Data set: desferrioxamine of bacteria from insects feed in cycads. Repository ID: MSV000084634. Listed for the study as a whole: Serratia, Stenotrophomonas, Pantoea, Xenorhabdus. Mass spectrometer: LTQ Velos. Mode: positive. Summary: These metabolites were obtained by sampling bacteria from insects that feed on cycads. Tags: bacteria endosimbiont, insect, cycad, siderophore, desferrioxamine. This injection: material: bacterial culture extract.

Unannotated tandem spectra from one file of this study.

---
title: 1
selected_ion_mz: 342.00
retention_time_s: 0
mz_values: [132.0273,183.0500,211.0276,229.0476,247.9157,324.1490]
intensity_values: [2,15,40,100,6,3]

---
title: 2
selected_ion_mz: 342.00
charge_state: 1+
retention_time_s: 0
mz_values: [132.0209,183.0451,211.0297,229.0440,247.9095,324.1364]
intensity_values: [2,15,39,100,5,3]

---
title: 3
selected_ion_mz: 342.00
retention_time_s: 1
mz_values: [132.0336,183.0484,211.0340,229.0540,247.9061,324.1545]
intensity_values: [2,14,40,100,6,3]

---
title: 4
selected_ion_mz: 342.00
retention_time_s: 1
mz_values: [132.0297,183.0530,211.0387,229.0622,247.9105,324.1585]
intensity_values: [2,15,40,100,7,3]

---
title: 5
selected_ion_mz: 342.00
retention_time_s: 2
mz_values: [132.0486,183.0615,211.0444,229.0699,247.9304,324.1622]
intensity_values: [2,14,39,100,8,3]

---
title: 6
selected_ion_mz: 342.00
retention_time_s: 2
mz_values: [132.0368,183.0516,211.0459,229.0562,247.9157,324.1739]
intensity_values: [2,15,39,100,8,3]

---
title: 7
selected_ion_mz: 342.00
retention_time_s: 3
mz_values: [132.0392,183.0483,211.0400,229.0555,247.9166,324.1675]
intensity_values: [2,15,38,100,8,3]

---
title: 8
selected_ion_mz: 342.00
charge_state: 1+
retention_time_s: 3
mz_values: [132.0327,183.0547,211.0376,229.0520,247.9206,324.1401]
intensity_values: [2,15,40,100,7,3]

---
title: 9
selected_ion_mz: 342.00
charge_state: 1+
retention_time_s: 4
mz_values: [132.0156,183.0296,211.0031,229.0404,247.8952,324.1251]
intensity_values: [2,15,39,100,7,3]

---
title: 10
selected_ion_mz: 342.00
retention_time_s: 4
mz_values: [132.0453,183.0482,211.0528,229.0531,247.9073,324.1664]
intensity_values: [2,14,40,100,7,3]

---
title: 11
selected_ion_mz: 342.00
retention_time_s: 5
mz_values: [132.0435,183.0459,211.0433,229.0588,247.9160,324.1418]
intensity_values: [2,15,40,100,7,3]

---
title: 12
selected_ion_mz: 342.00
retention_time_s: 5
mz_values: [132.0276,183.0520,211.0376,229.0459,247.9047,324.1501]
intensity_values: [2,15,39,100,7,3]

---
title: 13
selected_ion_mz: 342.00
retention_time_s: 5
mz_values: [132.0104,183.0386,211.0189,229.0390,247.9038,324.1253]
intensity_values: [2,15,40,100,7,3]

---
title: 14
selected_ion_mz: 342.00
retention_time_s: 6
mz_values: [132.0405,183.0312,211.0268,229.0606,247.9106,324.1441]
intensity_values: [2,14,38,100,7,3]

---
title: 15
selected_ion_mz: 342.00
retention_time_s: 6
mz_values: [132.0457,183.0498,211.0276,229.0640,247.9290,324.1419]
intensity_values: [2,15,39,100,8,3]

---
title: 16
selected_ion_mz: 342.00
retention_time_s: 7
mz_values: [132.0458,183.0729,211.0514,229.0692,247.9320,324.1560]
intensity_values: [2,14,39,100,8,3]

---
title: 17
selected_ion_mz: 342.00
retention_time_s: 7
mz_values: [132.0469,183.0668,211.0585,229.0849,247.9359,324.1942]
intensity_values: [2,15,39,100,7,3]

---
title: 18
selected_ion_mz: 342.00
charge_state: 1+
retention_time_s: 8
mz_values: [132.0409,183.0658,211.0463,229.0565,247.9131,324.1523]
intensity_values: [2,15,40,100,7,3]

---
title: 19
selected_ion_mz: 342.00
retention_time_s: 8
mz_values: [132.0269,183.0542,211.0459,229.0730,247.9221,324.1520]
intensity_values: [2,15,40,100,6,3]

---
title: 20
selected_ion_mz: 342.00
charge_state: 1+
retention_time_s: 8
mz_values: [132.0260,183.0407,211.0389,229.0558,247.9167,324.1176]
intensity_values: [2,15,40,100,7,3]

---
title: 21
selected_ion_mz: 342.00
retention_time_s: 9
mz_values: [132.0412,183.0524,211.0515,229.0742,247.9463,324.1774]
intensity_values: [2,15,39,100,8,3]

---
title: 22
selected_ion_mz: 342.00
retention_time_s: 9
mz_values: [132.0482,183.0599,211.0484,229.0714,247.9285,324.1559]
intensity_values: [2,15,40,100,7,3]

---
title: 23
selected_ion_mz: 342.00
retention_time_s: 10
mz_values: [132.0447,183.0518,211.0446,229.0553,247.9288,324.1616]
intensity_values: [2,15,40,100,7,3]

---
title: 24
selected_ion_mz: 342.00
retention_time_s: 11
mz_values: [132.0236,183.0362,211.0371,229.0540,247.9103,324.1516]
intensity_values: [2,15,40,100,7,3]

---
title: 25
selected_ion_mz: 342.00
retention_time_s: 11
mz_values: [132.0193,183.0482,211.0409,229.0548,247.9138,324.1543]
intensity_values: [2,15,41,100,7,3]

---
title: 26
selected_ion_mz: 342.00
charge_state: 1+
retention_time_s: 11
mz_values: [132.0482,183.0511,211.0389,229.0467,247.9226,324.1543]
intensity_values: [2,15,39,100,7,3]

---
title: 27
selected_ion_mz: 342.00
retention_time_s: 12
mz_values: [132.0490,183.0543,211.0442,229.0668,247.9230,324.1626]
intensity_values: [2,15,40,100,7,3]

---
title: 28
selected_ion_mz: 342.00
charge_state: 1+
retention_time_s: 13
mz_values: [132.0443,183.0665,211.0531,229.0792,247.9308,324.1635]
intensity_values: [2,15,40,100,7,3]

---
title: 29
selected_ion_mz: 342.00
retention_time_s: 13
mz_values: [132.0413,183.0713,211.0524,229.0769,247.9468,324.1614]
intensity_values: [2,15,40,100,6,3]

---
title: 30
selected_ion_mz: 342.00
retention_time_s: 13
mz_values: [132.0298,183.0579,211.0418,229.0749,247.9369,324.1660]
intensity_values: [2,15,41,100,7,3]

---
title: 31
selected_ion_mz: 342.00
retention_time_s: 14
mz_values: [132.0363,183.0603,211.0582,229.0713,247.9364,324.1658]
intensity_values: [2,14,39,100,7,3]

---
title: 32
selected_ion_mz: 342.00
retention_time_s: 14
mz_values: [132.0370,183.0519,211.0444,229.0618,247.9210,324.1634]
intensity_values: [2,15,40,100,7,3]

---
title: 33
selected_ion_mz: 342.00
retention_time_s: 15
mz_values: [132.0423,183.0455,211.0450,229.0597,247.9264,324.1607]
intensity_values: [2,15,39,100,7,3]

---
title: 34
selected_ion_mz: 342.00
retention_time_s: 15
mz_values: [132.0355,183.0518,211.0217,229.0492,247.9292,324.1558]
intensity_values: [2,15,40,100,7,3]

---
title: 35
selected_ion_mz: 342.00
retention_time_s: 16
mz_values: [132.0227,183.0490,211.0440,229.0672,247.9088,324.1489]
intensity_values: [2,15,39,100,7,3]

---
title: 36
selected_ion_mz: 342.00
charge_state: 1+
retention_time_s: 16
mz_values: [132.0378,183.0495,211.0394,229.0545,247.9117,324.1376]
intensity_values: [2,15,40,100,7,3]

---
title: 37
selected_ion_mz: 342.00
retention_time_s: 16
mz_values: [132.0282,183.0570,211.0367,229.0482,247.9165,324.1632]
intensity_values: [2,14,38,100,7,3]

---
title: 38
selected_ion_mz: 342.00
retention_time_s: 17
mz_values: [132.0345,183.0503,211.0356,229.0660,247.9205,324.1555]
intensity_values: [2,15,40,100,7,3]

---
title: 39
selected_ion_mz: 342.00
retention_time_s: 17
mz_values: [132.0322,183.0618,211.0436,229.0652,247.9075,324.1686]
intensity_values: [2,15,39,100,7,3]

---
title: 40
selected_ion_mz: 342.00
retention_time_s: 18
mz_values: [132.0369,183.0460,211.0252,229.0522,247.9113,324.1366]
intensity_values: [2,14,39,100,7,3]

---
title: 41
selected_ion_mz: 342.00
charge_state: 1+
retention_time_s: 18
mz_values: [132.1116,183.0466,211.0431,229.0565,247.9218,324.1432]
intensity_values: [2,15,39,100,7,3]

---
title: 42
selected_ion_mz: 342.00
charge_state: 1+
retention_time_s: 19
mz_values: [132.0390,183.0471,211.0351,229.0501,247.9136,324.1524]
intensity_values: [2,15,40,100,7,3]

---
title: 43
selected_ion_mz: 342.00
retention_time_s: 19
mz_values: [132.0497,183.0548,211.0406,229.0725,247.9238,324.1513]
intensity_values: [2,15,39,100,7,3]

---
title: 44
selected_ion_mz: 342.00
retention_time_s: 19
mz_values: [132.0248,183.0535,211.0343,229.0460,247.9223,324.1427]
intensity_values: [2,15,40,100,7,3]

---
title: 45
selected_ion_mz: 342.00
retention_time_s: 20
mz_values: [132.0143,183.0379,211.0267,229.0361,247.9014,324.1335]
intensity_values: [2,15,39,100,8,3]

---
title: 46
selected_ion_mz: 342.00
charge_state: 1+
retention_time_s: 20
mz_values: [132.1034,183.0443,211.0508,229.0673,247.9237,324.1429]
intensity_values: [2,15,39,100,8,3]

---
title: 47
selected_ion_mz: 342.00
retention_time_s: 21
mz_values: [132.0264,183.0466,211.0280,229.0539,247.9265,324.1373]
intensity_values: [2,14,39,100,9,3]

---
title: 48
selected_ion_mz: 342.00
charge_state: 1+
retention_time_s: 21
mz_values: [132.0346,183.0396,211.0308,229.0386,247.9006,324.1465]
intensity_values: [2,15,41,100,8,3]

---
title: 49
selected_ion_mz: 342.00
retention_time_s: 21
mz_values: [132.0324,183.0506,211.0346,229.0645,247.9101,324.1490]
intensity_values: [2,15,40,100,8,3]

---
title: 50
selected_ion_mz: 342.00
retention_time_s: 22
mz_values: [132.0404,183.0568,211.0540,229.0629,247.9305,324.1536]
intensity_values: [2,15,39,100,7,3]

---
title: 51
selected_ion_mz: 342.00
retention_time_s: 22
mz_values: [132.0281,183.0526,211.0444,229.0645,247.9240,324.1549]
intensity_values: [2,14,39,100,7,3]

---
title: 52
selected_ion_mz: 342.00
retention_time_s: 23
mz_values: [132.0303,183.0479,211.0313,229.0499,247.9114,324.1520]
intensity_values: [2,15,41,100,7,3]

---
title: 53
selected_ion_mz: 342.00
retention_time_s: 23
mz_values: [132.0348,183.0533,211.0419,229.0668,247.9208,324.1502]
intensity_values: [2,15,39,100,8,3]

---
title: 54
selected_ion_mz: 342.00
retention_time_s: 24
mz_values: [132.1130,183.0569,211.0433,229.0554,247.9196,324.1597]
intensity_values: [2,15,39,100,7,3]

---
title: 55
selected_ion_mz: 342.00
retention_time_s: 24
mz_values: [132.0394,183.0616,211.0442,229.0733,247.9184,324.1540]
intensity_values: [2,14,40,100,8,3]

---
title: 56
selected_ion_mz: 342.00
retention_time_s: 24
mz_values: [132.0451,183.0627,211.0623,229.0684,247.9342,324.1572]
intensity_values: [2,14,39,100,8,3]

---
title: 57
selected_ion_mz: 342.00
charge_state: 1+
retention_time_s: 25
mz_values: [132.1206,183.0636,211.0524,229.0643,247.9421,324.1698]
intensity_values: [2,15,39,100,9,3]

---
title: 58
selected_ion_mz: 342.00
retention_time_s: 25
mz_values: [132.0339,183.0590,211.0469,229.0515,247.9302,324.1600]
intensity_values: [2,15,39,100,7,3]

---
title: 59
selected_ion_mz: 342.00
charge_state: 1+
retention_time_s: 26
mz_values: [132.0278,183.0374,211.0241,229.0492,247.9026,324.1346]
intensity_values: [2,14,39,100,7,3]

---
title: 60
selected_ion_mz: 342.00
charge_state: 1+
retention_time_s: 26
mz_values: [132.0378,183.0544,211.0292,229.0529,247.9255,324.1455]
intensity_values: [2,15,41,100,8,3]
